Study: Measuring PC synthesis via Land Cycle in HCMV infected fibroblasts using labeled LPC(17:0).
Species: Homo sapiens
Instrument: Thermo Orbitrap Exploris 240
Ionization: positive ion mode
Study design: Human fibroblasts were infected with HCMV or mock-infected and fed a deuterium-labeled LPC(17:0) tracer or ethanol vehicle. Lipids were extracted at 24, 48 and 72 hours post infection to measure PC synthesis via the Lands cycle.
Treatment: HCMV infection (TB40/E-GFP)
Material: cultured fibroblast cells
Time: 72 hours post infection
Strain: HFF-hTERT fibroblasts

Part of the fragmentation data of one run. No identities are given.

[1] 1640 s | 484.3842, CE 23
Peak mass Height
1 449.1719 100
2 133.0860 98
3 183.8503 95
4 274.7218 90
5 55.9342 88
6 186.0150 88
7 58.0020 87
8 128.8751 81

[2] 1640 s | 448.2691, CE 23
Peak mass Height
1 346.6623 100
2 202.0660 95
3 56.0504 90
4 280.2496 89
5 92.9372 88
6 68.0088 88
7 96.9234 81

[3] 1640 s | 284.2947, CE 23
Peak mass Height
1 284.2946 100

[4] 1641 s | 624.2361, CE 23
Peak mass Height
1 295.1021 100
2 525.0222 62
3 388.8073 60
4 107.1012 58
5 452.6925 57
6 558.0383 55
7 504.5822 53
8 398.2087 53
9 72.0976 49
10 128.9138 48

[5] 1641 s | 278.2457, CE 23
Peak mass Height
1 278.2456 100
2 149.0236 54
3 183.1465 20
4 67.9983 18
5 168.1959 18
6 258.2976 17
7 74.0646 16
8 77.0358 16

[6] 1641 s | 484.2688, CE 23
Peak mass Height
1 484.2743 100
2 133.0856 16
3 183.8736 15
4 467.3570 15
5 79.9025 14
6 206.8494 13
7 114.8838 13
8 332.0543 13
9 382.3192 12
10 369.4496 12
11 57.9223 11

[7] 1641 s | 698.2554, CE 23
Peak mass Height
1 295.1037 100
2 221.0842 68
3 239.0953 60
4 369.1216 48
5 607.8032 45
6 588.3615 44
7 282.8699 41
8 376.6951 38
9 225.0424 37
10 250.8409 36
11 108.8871 34
12 201.7703 34
13 138.8390 34

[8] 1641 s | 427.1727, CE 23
Peak mass Height
1 427.1724 100
2 62.9734 5
3 357.7177 5
4 126.8836 4

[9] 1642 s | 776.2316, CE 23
Peak mass Height
1 355.0710 100
2 371.1014 50
3 299.0616 42
4 429.0907 38
5 678.6121 36
6 395.7725 31
7 156.9794 31
8 281.9953 30
9 239.0968 30
10 214.7614 30

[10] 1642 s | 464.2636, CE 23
Peak mass Height
1 459.0457 100
2 115.0150 96
3 459.1689 90
4 190.1721 90
5 209.8290 89
6 130.9113 86
7 55.9055 83

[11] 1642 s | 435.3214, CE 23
Peak mass Height
1 207.0425 100
2 314.8544 98
3 369.9652 96
4 423.7021 91
5 51.9274 91

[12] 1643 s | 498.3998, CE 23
Peak mass Height
1 481.3720 100
2 207.9475 91
3 216.0218 80

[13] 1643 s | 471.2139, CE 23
Peak mass Height
1 471.2141 100
2 350.3828 6
3 298.0367 6
4 262.7317 5
5 85.0852 5
6 212.9305 5

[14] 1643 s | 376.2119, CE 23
Peak mass Height
1 88.9782 100
2 376.2145 86
3 70.2485 74
4 176.2876 69
5 64.2553 64
6 183.6098 63

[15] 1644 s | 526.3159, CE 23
Peak mass Height
1 327.2031 100
2 67.0992 49
3 57.0433 47
4 163.1916 46
5 116.8818 45
6 409.2729 44
7 229.1616 44
8 155.9839 43
9 427.8796 42
10 405.6640 40

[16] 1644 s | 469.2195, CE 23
Peak mass Height
1 469.2195 100
2 127.0733 10
3 73.0059 10
4 295.7849 9
5 448.9380 9
6 268.0981 8
7 158.8486 8

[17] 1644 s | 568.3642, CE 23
Peak mass Height
1 157.9153 100
2 355.8989 100
3 106.8995 100
4 146.9132 99
5 111.0695 93
6 130.0300 91

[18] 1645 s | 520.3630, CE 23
Peak mass Height
1 131.8645 100
2 264.2804 96
3 276.9493 94
4 67.0051 83
5 184.0643 75

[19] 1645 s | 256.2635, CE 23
Peak mass Height
1 256.2632 100
2 256.1864 1

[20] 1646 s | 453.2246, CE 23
Peak mass Height
1 453.2241 100
2 100.0919 7

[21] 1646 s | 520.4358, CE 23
Peak mass Height
1 213.0079 100
2 328.0662 97
3 515.1765 95
4 101.0207 94
5 224.8384 90

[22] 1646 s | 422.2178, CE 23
Peak mass Height
1 64.0038 100
2 135.8237 81
3 395.6504 81
4 177.0375 80
5 100.9280 73

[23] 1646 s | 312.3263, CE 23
Peak mass Height
1 312.3261 100
2 299.0618 5
3 71.0578 5
4 64.0488 5
5 56.0812 5
6 250.8219 5

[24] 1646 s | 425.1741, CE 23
Peak mass Height
1 425.1749 100
2 58.0682 12
3 238.2493 10
4 120.1123 9

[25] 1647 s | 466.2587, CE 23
Peak mass Height
1 220.9819 100
2 340.8913 100
3 240.9514 96
4 190.9000 85
5 88.0904 82
6 199.0286 76

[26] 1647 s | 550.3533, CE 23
Peak mass Height
1 130.0427 100
2 384.9186 98
3 165.1358 82
4 162.0893 78
5 58.9224 77
6 225.8973 75
7 164.9428 68

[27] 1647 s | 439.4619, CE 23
Peak mass Height
1 161.9128 100
2 145.1033 99
3 371.1650 80
4 122.9366 78
5 201.9650 76

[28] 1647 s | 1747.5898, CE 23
Peak mass Height
1 219.4737 100
2 322.1357 97

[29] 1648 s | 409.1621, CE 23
Peak mass Height
1 409.1623 100
2 202.0889 12
3 318.7944 8
4 303.3540 7
5 194.0160 7
6 105.0102 6
7 100.0740 6

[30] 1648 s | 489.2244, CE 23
Peak mass Height
1 489.2254 100
2 433.2516 9
3 377.1884 8
4 77.9267 2
5 400.4934 2
6 117.1332 2
7 163.0119 2

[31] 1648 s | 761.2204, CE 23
Peak mass Height
1 184.0734 100
2 299.0625 14
3 300.0630 12
4 430.0876 11
5 431.0897 9
6 301.0609 8
7 505.1068 7
8 283.0502 6
9 219.7720 6
10 429.0883 6
11 363.2951 5

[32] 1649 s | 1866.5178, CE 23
Peak mass Height
1 172.5789 100
2 1703.5354 92
3 1723.6974 89
4 868.1574 86
5 362.3450 86
6 1813.7644 86
7 403.6750 84
8 191.7544 78
9 485.1415 73
10 171.6749 73
11 361.8567 72

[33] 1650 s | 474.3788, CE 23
Peak mass Height
1 72.9115 100
2 183.1490 97
3 215.1926 90
4 70.9333 81

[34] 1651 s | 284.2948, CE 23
Peak mass Height
1 284.2947 100

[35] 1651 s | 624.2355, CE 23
Peak mass Height
1 295.1035 100
2 369.1218 87
3 534.1836 72
4 126.9173 64
5 582.4159 64
6 239.0943 63
7 499.0745 60
8 590.5404 58

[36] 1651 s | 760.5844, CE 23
Peak mass Height
1 184.0733 100
2 299.0617 68
3 301.0586 36
4 431.0859 29
5 505.1057 29
6 355.0708 27
7 300.0630 27
8 417.0351 25
9 760.5867 23
10 356.0703 21
11 429.0883 21
12 281.0514 19
13 361.0261 18
14 415.0381 18
15 357.0688 17
16 416.0394 17
17 359.0281 16
18 503.1075 16

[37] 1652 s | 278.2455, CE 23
Peak mass Height
1 149.0233 100
2 278.2458 31
3 202.0655 14
4 167.0336 14
5 213.7914 9
6 54.9076 7

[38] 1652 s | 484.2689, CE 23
Peak mass Height
1 484.2738 100
2 133.0859 17
3 360.1279 14
4 467.3585 13
5 122.1248 10

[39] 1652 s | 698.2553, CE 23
Peak mass Height
1 295.1032 100
2 369.1227 62
3 239.0954 39
4 349.1141 27
5 599.5069 26
6 200.0590 25
7 254.7742 25
8 398.0721 24
9 690.7982 24
10 132.0734 24

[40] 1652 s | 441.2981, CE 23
Peak mass Height
1 441.2974 100
2 62.9529 4

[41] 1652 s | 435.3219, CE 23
Peak mass Height
1 231.8131 100
2 66.9121 90
3 94.9570 85
4 82.9548 78

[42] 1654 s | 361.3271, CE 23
Peak mass Height
1 361.3268 100
2 88.9780 6
3 187.0424 5
4 86.1169 5
5 232.7920 5
6 325.1147 5
7 145.0046 4

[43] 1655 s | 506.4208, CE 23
Peak mass Height
1 202.0888 100
2 495.4414 60
3 305.6770 58
4 301.0607 54
5 227.9520 53
6 118.8835 50
7 143.1311 49

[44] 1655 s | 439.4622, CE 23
Peak mass Height
1 363.6739 100
2 180.8142 100
3 58.9874 97
4 234.7664 96
5 103.8493 96
6 295.1469 94
7 172.1434 93

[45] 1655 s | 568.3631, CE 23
Peak mass Height
1 226.1780 100
2 161.0947 99
3 323.3091 87
4 337.2619 87
5 276.7065 86
6 105.9492 78

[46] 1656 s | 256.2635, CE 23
Peak mass Height
1 256.2634 100

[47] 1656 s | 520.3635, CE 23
Peak mass Height
1 67.0595 100
2 470.0672 99
3 102.0364 96
4 104.0641 92
5 139.0526 88

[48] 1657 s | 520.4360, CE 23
Peak mass Height
1 479.4250 100
2 175.0136 82
3 171.1102 82
4 334.7924 75
5 63.0550 70

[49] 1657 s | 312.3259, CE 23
Peak mass Height
1 312.3260 100
2 109.9608 4
3 224.0321 4

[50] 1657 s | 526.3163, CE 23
Peak mass Height
1 459.2002 100
2 100.9483 78
3 224.1488 77
4 128.9606 73
5 109.9950 65

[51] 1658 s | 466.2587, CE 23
Peak mass Height
1 146.8170 100
2 351.0463 94
3 152.8201 93
4 223.2110 92
5 72.0984 91
6 142.1806 90
7 155.9456 89
8 109.8753 87

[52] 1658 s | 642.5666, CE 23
Peak mass Height
1 93.8949 100
2 384.9448 90
3 327.8065 88
4 152.8734 85

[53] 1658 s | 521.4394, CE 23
Peak mass Height
1 96.1289 100
2 142.8553 92
3 437.3424 88
4 354.6721 88
5 122.8920 85
6 292.7763 85
7 243.8502 83
8 180.9852 81

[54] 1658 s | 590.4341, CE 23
Peak mass Height
1 102.1277 100
2 225.1008 26
3 119.1312 25
4 292.1233 23
5 79.0111 23
6 216.0046 22
7 177.8503 21

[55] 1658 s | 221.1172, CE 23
Peak mass Height
1 221.1171 100
2 90.9768 15
3 193.1226 6
4 146.1348 6
5 91.9272 5

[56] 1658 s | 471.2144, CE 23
Peak mass Height
1 471.2144 100
2 237.1344 11
3 262.6348 7
4 207.0382 6
5 61.2396 6
6 69.4642 6
7 102.7407 6
8 107.3416 6
9 94.5319 5
10 108.1879 5
11 81.8417 5

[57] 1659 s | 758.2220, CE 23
Peak mass Height
1 299.0618 100
2 429.0883 60
3 503.1071 42
4 415.0363 38
5 355.0702 32
6 281.0514 29
7 359.0291 26
8 239.0950 17
9 184.0733 16
10 221.0846 13
11 341.0198 12
12 225.0435 10
13 167.0559 9
14 149.0449 9
15 295.1037 7
16 758.2229 5
17 454.2590 3
18 669.6943 3

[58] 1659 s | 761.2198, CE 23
Peak mass Height
1 184.0733 100
2 299.0625 15
3 431.0867 12
4 505.1066 12
5 301.0600 12
6 300.0631 11
7 432.0869 11
8 506.1096 9
9 302.0588 9
10 281.0529 8
11 358.0715 7
12 430.0925 7
13 149.0454 7
14 357.0686 7
15 417.0357 6
16 234.8225 6
17 679.0040 6
18 185.0761 6

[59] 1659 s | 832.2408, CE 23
Peak mass Height
1 355.0699 100
2 299.0617 31
3 429.0897 19
4 239.0949 16
5 281.0515 14
6 415.0370 12
7 221.0838 9
8 745.4776 9
9 503.1084 8
10 167.0552 7
11 589.8350 7
12 356.0753 7
13 359.0294 6
14 526.6319 6
15 120.8932 6
16 320.3572 6
17 132.0834 6
18 130.8654 6

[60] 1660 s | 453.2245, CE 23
Peak mass Height
1 453.2242 100
2 89.0598 12
3 78.9609 10
4 315.8085 10
5 428.3311 9

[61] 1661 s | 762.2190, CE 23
Peak mass Height
1 577.5189 100
2 184.0732 95
3 357.0674 17
4 540.3594 15
5 307.9532 13
6 125.9364 13
7 126.1607 13
8 125.9084 12
9 483.2873 12
10 240.8870 11

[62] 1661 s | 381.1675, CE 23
Peak mass Height
1 381.1671 100
2 96.0960 2
3 338.0891 2
4 64.0566 2

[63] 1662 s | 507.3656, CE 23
Peak mass Height
1 507.3646 100
2 78.7890 5
3 90.5500 5
4 136.3352 5
5 411.7844 4
6 77.6105 4
7 165.8138 4
8 54.5224 4
9 241.3976 3
10 211.4502 3

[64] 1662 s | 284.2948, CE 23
Peak mass Height
1 284.2946 100

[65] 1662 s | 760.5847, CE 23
Peak mass Height
1 184.0732 100
2 299.0618 61
3 505.1062 33
4 431.0876 32
5 300.0621 28
6 417.0349 26
7 760.5880 24
8 430.0913 23
9 361.0261 21
10 429.0889 21
11 355.0704 18
12 301.0592 17
13 281.0523 16
14 239.0955 15
15 357.0678 15
16 356.0714 14
17 503.1089 13
18 149.0450 12

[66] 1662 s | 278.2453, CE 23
Peak mass Height
1 278.2461 100
2 149.0233 39
3 260.9524 24
4 172.1501 21

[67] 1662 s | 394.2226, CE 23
Peak mass Height
1 63.0827 100
2 215.8046 95
3 286.2842 93
4 102.0093 88
5 277.0051 85
6 143.1000 80

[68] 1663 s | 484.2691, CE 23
Peak mass Height
1 484.2736 100
2 89.0597 14
3 338.3484 12
4 360.9093 11
5 241.7806 9

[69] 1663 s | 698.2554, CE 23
Peak mass Height
1 295.1028 100
2 221.0849 90
3 239.0949 75
4 369.1225 57
5 88.9781 57
6 195.9949 37
7 170.1352 32
8 345.3512 31
9 220.1747 30

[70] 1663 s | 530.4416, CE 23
Peak mass Height
1 191.9224 100
2 218.0707 91
3 140.1535 90
4 264.8592 90
5 198.1600 84
6 61.0407 78
7 100.1160 77

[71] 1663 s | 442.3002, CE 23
Peak mass Height
1 442.3006 100
2 122.9131 4
3 172.0196 4
4 438.8058 4
5 153.9493 3
6 181.8895 3

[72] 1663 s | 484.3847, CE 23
Peak mass Height
1 467.3600 100
2 117.1338 77
3 133.0861 77
4 89.0597 71
5 283.2216 68
6 238.7683 67
7 89.9899 61
8 140.9759 58
9 107.0180 57
10 168.0955 54

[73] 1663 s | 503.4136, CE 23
Peak mass Height
1 299.0615 100
2 415.0352 53
3 281.0513 38
4 359.0295 29
5 149.0447 25
6 114.9645 22
7 66.8901 21

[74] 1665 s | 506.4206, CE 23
Peak mass Height
1 117.1895 100
2 375.8013 91
3 382.2197 85
4 174.3940 85
5 84.4712 83
6 80.4749 83
7 104.8210 76
